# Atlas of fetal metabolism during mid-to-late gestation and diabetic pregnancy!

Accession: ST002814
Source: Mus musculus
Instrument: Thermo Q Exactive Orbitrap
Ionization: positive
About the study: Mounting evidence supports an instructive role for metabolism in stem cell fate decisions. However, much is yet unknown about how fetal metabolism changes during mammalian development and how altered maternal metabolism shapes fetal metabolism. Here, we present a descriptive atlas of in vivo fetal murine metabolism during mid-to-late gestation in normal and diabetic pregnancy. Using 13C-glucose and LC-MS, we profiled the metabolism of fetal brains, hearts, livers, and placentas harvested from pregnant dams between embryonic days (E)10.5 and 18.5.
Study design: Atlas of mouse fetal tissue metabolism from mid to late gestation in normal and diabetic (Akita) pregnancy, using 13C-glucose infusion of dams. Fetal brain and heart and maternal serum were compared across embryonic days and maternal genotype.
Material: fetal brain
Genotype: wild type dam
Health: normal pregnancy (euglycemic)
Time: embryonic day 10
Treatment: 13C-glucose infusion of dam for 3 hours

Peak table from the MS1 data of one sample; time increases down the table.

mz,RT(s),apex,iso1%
531.863,551,1.1e5,-
120.966,551,6.1e4,-
629.840,551,5.2e4,-
198.076,551,4.2e4,-
205.082,551,3.7e4,-
131.118,551,3.6e4,-
612.813,551,3.3e4,-
658.740,551,3.1e4,-
258.662,551,2.3e4,-
161.992,551,2.2e4,-
152.070,551,1.7e4,-
215.102,551,1.7e4,-
217.082,551,1.6e4,-
727.816,551,1.6e4,-
710.789,551,1.5e4,-
282.100,551,1.3e4,-
422.881,551,1.2e4,-
198.112,551,1.2e4,-
618.324,551,9.6e3,-
650.760,551,6.6e3,-
438.841,555,2.1e5,5
188.032,555,9.7e4,-
174.015,555,9.2e4,-
218.943,555,8.4e4,-
261.037,555,5.6e4,-
414.896,555,5.1e4,-
243.026,555,3.5e4,-
191.042,555,2.7e4,-
626.815,555,2.7e4,-
212.032,555,1.9e4,-
500.022,555,1.8e4,-
573.819,555,1.7e4,-
267.056,555,1.4e4,-
264.047,555,1.2e4,-
249.046,555,1.1e4,-
152.055,555,9.6e3,-
192.159,555,8.9e3,-
515.903,555,8.3e3,-
434.870,555,8.3e3,-
284.083,555,7.8e3,-
137.081,555,6.7e3,-
281.073,555,6.5e3,-
654.768,558,4.3e4,-
528.838,558,4.1e4,-
192.987,558,3.8e4,-
536.819,558,3.5e4,-
337.115,558,2.5e4,-
454.815,558,2.0e4,-
246.037,558,1.8e4,-
512.860,558,1.8e4,-
491.891,558,1.7e4,-
540.833,558,1.7e4,-
310.112,558,1.6e4,-
732.771,558,1.4e4,-
671.796,558,1.3e4,-
195.997,558,1.2e4,-
203.052,558,1.1e4,-
118.120,558,8.8e3,-
556.793,558,8.8e3,-
748.736,558,6.9e3,-
714.151,558,6.8e3,-
191.066,562,1.3e5,11
336.893,562,9.5e4,-
353.920,562,8.0e4,-
273.036,562,4.0e4,-
430.861,562,3.8e4,-
460.823,562,2.6e4,-
209.993,562,2.0e4,-
104.103,562,2.0e4,-
160.108,562,2.0e4,-
634.796,562,1.9e4,-
676.751,562,1.7e4,-
308.074,562,1.6e4,-
656.773,562,1.2e4,-
104.098,562,1.2e4,-
578.774,562,1.1e4,-
648.796,562,1.1e4,-
262.143,562,1.0e4,-
205.154,562,9.7e3,-
557.859,562,9.1e3,-
558.801,562,8.4e3,-
296.011,562,8.3e3,-
256.927,565,8.2e4,-
104.135,565,7.7e4,-
358.875,565,6.0e4,-
338.901,565,3.5e4,-
104.118,565,3.3e4,-
228.123,565,3.2e4,-
104.095,565,2.5e4,-
291.047,565,2.5e4,-
436.878,565,2.4e4,-
408.106,565,2.0e4,-
337.171,565,1.8e4,-
313.029,565,1.8e4,-
193.133,565,1.7e4,-
117.070,565,1.4e4,-
554.816,565,1.4e4,-
534.857,565,1.3e4,-
416.111,565,1.1e4,-
234.061,565,1.0e4,-
